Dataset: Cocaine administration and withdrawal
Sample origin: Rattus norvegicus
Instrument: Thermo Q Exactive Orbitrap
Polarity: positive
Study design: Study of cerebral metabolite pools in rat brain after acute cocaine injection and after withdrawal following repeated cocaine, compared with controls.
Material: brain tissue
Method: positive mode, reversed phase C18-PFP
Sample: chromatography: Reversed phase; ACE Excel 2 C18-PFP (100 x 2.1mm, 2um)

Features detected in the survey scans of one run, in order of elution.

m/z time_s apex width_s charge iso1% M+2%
476.4 331 3.7e4 2 - - -
297.2 331 3.4e4 3 - - -
429.3 331 2.9e4 11 - - -
380.3 331 2.7e4 4 - - -
292.2 331 2.7e4 3 - - -
330.1 332 5.5e4 5 - - -
356.4 332 3.3e4 5 - - -
881.3 332 3.0e4 10 - - -
195.1 332 2.8e4 28 - - -
447.0 332 2.7e4 4 - - -
317.3 332 9.6e4 3 - - -
678.0 332 7.7e4 3 1 69 -
300.3 332 7.4e4 3 - - -
680.3 332 4.6e4 3 1 61 -
638.2 332 4.5e4 5 - - -
544.4 332 4.3e4 3 1 40 -
702.4 332 2.9e4 9 - - -
325.3 333 1.0e5 2 - - -
316.2 333 6.8e4 3 - - -
318.3 333 4.7e4 2 1 35 -
321.3 333 3.9e4 3 - - -
309.2 333 3.6e4 4 - - -
308.6 333 1.1e5 3 - - -
320.2 333 9.7e4 3 - - -
502.4 333 7.4e4 2 1 33 -
677.6 333 4.8e4 4 - - -
303.4 333 4.8e4 2 - - -
326.3 333 4.4e4 2 - - -
355.4 333 4.4e4 3 - - -
641.4 333 4.4e4 6 - - -
411.0 333 3.0e4 3 - - -
377.4 333 9.5e4 3 - - -
359.2 333 4.0e4 4 - - -
729.9 333 2.9e4 3 - - -
693.2 333 2.7e4 2 - - -
422.2 334 6.0e4 2 1 41 -
335.3 334 5.9e4 3 - - -
301.3 334 5.1e4 5 - - -
427.3 334 4.7e4 4 - - -
200.1 334 3.9e4 7 - - -
287.8 334 2.7e4 3 - - -
885.7 334 2.6e4 7 - - -
296.1 335 4.8e4 3 - - -
360.2 335 2.7e4 18 - - -
191.2 336 4.7e4 22 - - -
461.4 336 3.2e4 3 - - -
457.5 336 3.0e4 6 - - -
882.1 336 2.9e4 22 - - -
233.3 336 2.8e4 10 - - -
186.2 336 8.6e4 22 - - -
239.3 336 3.2e4 4 - - -
398.2 337 5.0e4 3 - - -
698.2 337 4.8e4 8 1 57 -
593.6 337 4.4e4 6 - - -
103.2 337 3.8e4 22 - - -
552.7 337 3.8e4 4 - - -
479.2 337 3.7e4 3 - - -
880.1 337 3.5e4 12 - - -
456.3 337 3.3e4 5 - - -
403.4 337 3.1e4 4 - - -
345.0 337 8.8e4 3 - - -
346.1 337 7.5e4 3 - - -
872.5 337 5.7e4 5 - - -
563.3 337 5.2e4 3 - - -
704.4 337 3.0e4 4 - - -
313.2 337 3.0e4 17 - - -
129.2 337 2.9e4 22 - - -
745.5 337 2.8e4 3 1 63 -
906.2 337 2.7e4 11 1 84 -
639.6 337 2.7e4 7 - - -
565.2 337 7.9e4 2 1 31 -
341.0 337 5.8e4 3 - - -
351.4 337 5.7e4 3 - - -
352.4 337 4.9e4 3 - - -
547.4 337 4.0e4 5 - - -
613.5 337 3.9e4 14 - - -
591.4 337 3.8e4 7 - - -
567.3 337 3.4e4 3 - - -
656.7 337 3.3e4 2 - - -
564.3 337 3.2e4 4 - - -
697.4 337 3.2e4 12 - - -
687.6 337 3.0e4 3 - - -
478.7 337 2.8e4 4 - - -
619.5 337 2.7e4 7 - - -
344.3 338 8.7e4 3 - - -
538.2 338 7.4e4 6 1 38 -
342.2 338 6.2e4 3 - - -
920.5 338 4.2e4 5 - - -
713.2 338 4.1e4 3 - - -
612.4 338 3.8e4 4 - - -
655.7 338 3.0e4 3 - - -
708.3 338 6.1e4 3 1 69 -
354.4 338 5.9e4 3 - - -
336.5 338 5.4e4 3 - - -
879.1 338 5.1e4 3 - - -
325.3 338 4.8e4 3 - - -
890.6 338 4.7e4 4 - - -
889.6 338 3.9e4 5 - - -
682.3 338 3.3e4 16 - - -
717.3 338 2.9e4 12 - - -
512.0 338 2.9e4 3 - - -
327.3 339 1.1e5 2 1 22 -
361.2 339 5.0e4 4 - - -
614.4 339 5.0e4 11 - - -
683.3 339 4.7e4 4 - - -
648.4 339 3.9e4 5 - - -
363.2 339 3.7e4 4 - - -
305.4 339 6.0e4 3 - - -
514.6 339 3.0e4 3 - - -
283.2 339 2.8e4 7 - - -
878.7 340 2.7e4 4 - - -
845.5 340 3.1e4 10 - - -
611.5 340 3.9e4 11 - - -
604.5 340 3.3e4 9 - - -
692.2 340 3.2e4 7 - - -
591.2 340 3.1e4 4 - - -
880.7 340 3.1e4 3 - - -
719.6 340 2.9e4 18 - - -
734.0 341 1.0e5 4 - - -
357.2 341 8.9e4 2 - - -
339.3 341 5.6e4 3 - - -
358.3 341 3.7e4 4 - - -
737.0 341 3.3e4 2 - - -
366.3 341 3.3e4 3 - - -
894.5 341 3.0e4 15 - - -
605.2 341 2.9e4 3 - - -
616.7 341 2.8e4 7 - - -
337.2 341 1.0e5 3 1 31 -
298.2 341 4.4e4 3 - - -
888.5 341 4.3e4 11 - - -
303.3 341 4.2e4 3 - - -
616.3 341 4.0e4 2 - - -
615.4 341 3.6e4 7 - - -
365.2 341 3.2e4 4 - - -
696.1 341 2.7e4 3 - - -
680.7 341 2.7e4 4 - - -
449.7 342 6.3e4 2 - - -
548.0 342 4.6e4 2 - - -
844.4 342 4.4e4 7 - - -
331.3 342 4.3e4 3 - - -
367.3 342 4.0e4 5 - - -
540.3 342 2.8e4 8 - - -
549.1 342 2.7e4 2 - - -
556.2 342 2.6e4 4 - - -
160.4 342 5.5e4 9 - - -
665.1 342 4.1e4 4 - - -
192.3 343 3.9e4 11 - - -
96.0 343 3.6e4 4 - - -
268.6 343 2.9e4 9 - - -
721.2 343 1.1e5 2 1 46 -
797.8 343 3.9e4 5 1 62 -
388.2 343 2.9e4 22 - - -
607.3 344 4.0e4 10 - - -
380.8 344 1.1e5 2 - - -
308.2 344 4.8e4 3 - - -
288.3 344 4.7e4 16 - - -
440.2 344 3.6e4 3 - - -
383.4 344 3.6e4 5 - - -
315.2 345 6.5e4 3 1 25 -
256.8 345 4.9e4 10 1 23 -
904.0 345 4.1e4 6 - - -
301.2 345 4.0e4 2 1 31 -
329.3 345 2.9e4 4 - - -
300.2 345 1.1e5 2 - - -
282.8 345 4.6e4 9 - - -
920.5 345 4.5e4 10 - - -
324.2 345 3.8e4 3 - - -
205.2 345 3.4e4 28 - - -
234.1 345 3.2e4 22 - - -
274.3 347 2.7e4 14 - - -
716.3 348 3.5e4 18 - - -
633.3 348 6.1e4 4 1 48 -
768.3 348 5.2e4 7 - - -
598.3 348 5.0e4 3 - - -
703.5 348 4.6e4 5 - - -
921.5 348 4.4e4 14 1 53 -
408.4 348 4.4e4 4 - - -
875.7 348 4.2e4 5 1 76 -
631.5 348 4.1e4 5 - - -
375.1 348 3.8e4 4 - - -
684.1 348 3.4e4 5 - - -
672.7 348 3.1e4 6 - - -
910.7 348 2.9e4 2 1 73 -
908.4 348 2.9e4 4 - - -
864.5 348 2.9e4 6 - - -
676.6 348 2.7e4 7 - - -
467.2 348 2.7e4 6 - - -
675.4 348 2.6e4 6 - - -
632.3 349 6.8e4 4 - - -
699.1 349 3.4e4 4 1 39 -
466.3 349 3.3e4 4 - - -
581.3 349 3.2e4 4 - - -
592.4 349 3.1e4 5 - - -
635.3 349 3.1e4 3 - - -
597.4 349 3.0e4 5 - - -
638.6 349 2.8e4 4 - - -
793.1 349 2.7e4 5 - - -
557.1 349 2.7e4 3 - - -
167.1 349 1.1e5 22 - - -
665.1 349 6.0e4 3 - - -
610.4 349 5.8e4 17 - - -
582.2 349 5.0e4 3 1 51 -
370.4 349 4.7e4 4 - - -
607.6 349 4.5e4 11 - - -
882.0 349 4.1e4 4 - - -
397.3 349 3.8e4 3 - - -
288.7 349 3.8e4 4 - - -
637.6 349 3.7e4 6 - - -
284.3 349 3.6e4 3 - - -
687.4 349 3.6e4 7 - - -
670.4 349 3.3e4 4 - - -
903.8 349 3.2e4 6 - - -
793.5 349 3.0e4 4 - - -
908.8 349 2.9e4 7 - - -
601.4 349 2.6e4 5 - - -
608.4 350 1.2e5 27 1 54 -
815.7 350 7.6e4 3 1 45 -
879.8 350 3.8e4 5 1 78 -
203.1 350 3.8e4 23 - - -
881.1 350 3.1e4 8 - - -
493.3 350 2.7e4 6 - - -
690.2 350 8.2e4 9 1 63 26
697.7 350 5.8e4 6 1 54 -
665.4 350 5.6e4 10 - - -
794.4 350 3.7e4 6 1 71 -
283.2 350 3.6e4 3 - - -
704.5 350 3.5e4 4 - - -
806.3 350 3.2e4 3 - - -
696.5 350 3.2e4 13 - - -
645.5 350 3.1e4 5 - - -
904.8 350 3.1e4 5 - - -
769.4 350 3.0e4 7 1 77 -
593.3 350 2.9e4 4 - - -
882.6 350 2.7e4 5 - - -
413.4 350 1.1e5 3 - - -
621.2 350 8.9e4 2 - - -
619.2 350 6.8e4 3 - - -
639.9 350 6.3e4 4 1 47 -
373.0 350 6.3e4 3 1 38 -
642.2 350 6.2e4 5 - - -
896.5 350 5.4e4 7 1 71 -
623.2 350 4.9e4 3 1 54 -
390.4 350 4.5e4 5 - - -
368.7 350 4.4e4 5 - - -
612.3 350 4.4e4 9 - - -
603.4 350 4.3e4 5 - - -
742.3 350 4.2e4 3 - - -
620.6 350 4.1e4 3 - - -
367.3 350 3.4e4 5 - - -
733.5 350 3.2e4 5 - - -
604.4 350 3.2e4 6 - - -
902.8 350 2.9e4 5 - - -
591.3 351 4.3e4 6 - - -
887.4 351 3.6e4 5 - - -
617.7 351 3.3e4 4 - - -
449.6 351 2.8e4 6 - - -
369.4 351 1.1e5 5 - - -
663.4 351 4.1e4 8 - - -
689.4 351 3.6e4 7 - - -
640.5 351 2.9e4 5 - - -
664.2 352 1.1e5 7 - - -
393.3 352 7.9e4 3 - - -
387.4 352 4.1e4 5 - - -
732.3 352 3.7e4 5 - - -
492.6 352 3.6e4 5 - - -
491.4 352 3.5e4 2 - - -
683.3 352 2.8e4 6 - - -
912.6 352 3.3e4 8 - - -
923.6 353 6.7e4 3 - - -
256.5 353 3.9e4 3 - - -
394.5 353 2.8e4 3 - - -
774.9 355 2.6e4 4 - - -
882.4 355 5.0e4 3 1 65 -
494.8 355 6.8e4 2 - - -
510.9 355 4.5e4 4 - - -
865.1 355 2.8e4 2 - - -
799.9 356 5.4e4 4 - - -
828.4 356 5.0e4 4 - - -
857.0 356 4.4e4 1 - - -
510.0 356 4.3e4 3 - - -
886.9 356 4.1e4 2 - - -
858.7 356 3.7e4 2 - - -
623.8 356 3.6e4 1 - - -
421.5 356 3.1e4 2 - - -
847.9 356 2.8e4 2 - - -
910.7 356 2.8e4 2 - - -
483.9 356 9.7e4 4 - - -
826.0 356 8.7e4 2 - - -
408.5 356 7.3e4 4 - - -
795.3 356 5.3e4 4 1 55 -
984.8 356 4.0e4 2 - - -
906.2 356 3.5e4 6 - - -
511.4 356 3.0e4 3 - - -
873.3 356 2.7e4 4 - - -
874.2 356 2.7e4 3 - - -
611.7 357 1.2e5 3 - - -
801.2 357 9.4e4 4 - - -
826.9 357 8.9e4 3 1 77 -
728.3 357 6.8e4 5 - - -
891.1 357 5.7e4 3 - - -
864.5 357 5.1e4 4 1 55 -
942.9 357 4.4e4 3 1 45 -
635.2 357 4.2e4 4 - - -
674.1 357 3.8e4 2 - - -
712.1 357 3.7e4 2 - - -
458.9 357 3.5e4 4 - - -
681.6 357 3.5e4 4 - - -
876.5 357 3.2e4 5 - - -
422.3 357 3.2e4 5 - - -
730.6 357 3.2e4 4 - - -
998.4 357 2.9e4 2 - - -
512.1 357 2.8e4 4 - - -
851.7 357 2.8e4 3 1 81 -
674.9 357 2.7e4 4 - - -
468.1 357 2.7e4 3 - - -
265.0 357 1.2e5 3 1 19 -
185.1 357 1.1e5 5 - - -
815.9 357 1.0e5 3 - - -
495.3 357 9.7e4 5 - - -
153.2 357 8.6e4 3 - - -
527.7 357 8.0e4 2 - - -
827.5 357 6.8e4 5 - - -
459.3 357 6.4e4 4 - - -
888.9 357 6.3e4 2 - - -
526.4 357 5.2e4 4 - - -
862.6 357 3.7e4 3 - - -
917.5 357 3.4e4 2 - - -
437.8 357 3.2e4 4 - - -
680.1 357 2.9e4 5 - - -
829.9 357 2.9e4 2 - - -
930.2 357 2.8e4 4 - - -
931.4 357 2.7e4 4 - - -
946.5 357 2.7e4 13 - - -
879.7 357 2.6e4 3 - - -
649.8 357 2.6e4 2 - - -
528.4 358 1.1e5 2 - - -
440.1 358 8.2e4 4 1 27 -
591.2 358 6.7e4 3 - - -
485.1 358 5.2e4 4 - - -
680.7 358 3.6e4 6 - - -
529.7 358 7.1e4 3 - - -
497.0 358 6.1e4 4 1 32 -
530.6 358 5.5e4 4 - - -
817.8 358 4.7e4 4 - - -
729.3 358 3.8e4 4 - - -
892.3 358 3.7e4 4 - - -
419.4 358 3.0e4 6 - - -
503.3 358 1.1e5 3 1 39 -
426.1 358 6.9e4 6 - - -
505.3 358 6.5e4 4 1 53 -
506.4 358 4.4e4 5 - - -
427.3 358 4.4e4 3 - - -
510.4 358 3.5e4 3 - - -
523.3 358 3.3e4 3 - - -
507.2 359 6.3e4 3 1 45 -
494.3 359 2.9e4 6 - - -
96.2 360 6.9e4 2 - - -
273.0 360 4.1e4 7 - - -
258.0 360 3.1e4 5 - - -
531.6 360 3.9e4 4 - - -
880.1 360 3.3e4 3 - - -
318.8 360 3.2e4 8 - - -
844.4 360 3.2e4 8 - - -
688.5 360 2.9e4 3 - - -
312.1 360 2.8e4 9 - - -
898.7 360 2.7e4 5 - - -
411.2 361 8.2e4 2 - - -
423.9 361 4.1e4 3 - - -
527.2 361 3.4e4 4 - - -
428.8 361 3.3e4 4 - - -
534.1 361 3.3e4 5 - - -
317.9 361 2.8e4 8 - - -
203.1 361 7.8e4 5 - - -
300.7 361 7.4e4 4 - - -
316.8 361 3.8e4 5 - - -
322.9 361 3.8e4 11 - - -
192.1 361 3.4e4 45 - - -
232.1 361 3.0e4 18 - - -
384.8 361 3.0e4 5 - - -
356.6 361 2.8e4 3 - - -
274.1 361 1.1e5 3 - - -
334.7 361 9.1e4 4 1 37 -
314.6 361 8.8e4 5 1 35 -
313.8 361 5.8e4 4 - - -
271.0 361 5.2e4 7 - - -
426.7 361 4.5e4 2 - - -
566.1 361 4.1e4 5 - - -
391.0 361 4.0e4 4 - - -
229.0 361 3.7e4 4 - - -
320.2 361 3.7e4 3 - - -
424.8 361 3.4e4 4 - - -
301.8 361 2.9e4 8 - - -
613.4 361 2.8e4 5 - - -
382.5 361 2.7e4 4 - - -
251.1 362 8.7e4 15 - - -
262.9 362 6.9e4 5 - - -
532.2 362 6.0e4 4 - - -
300.0 362 5.5e4 5 - - -
260.8 362 5.5e4 4 - - -
256.1 362 5.4e4 5 - - -
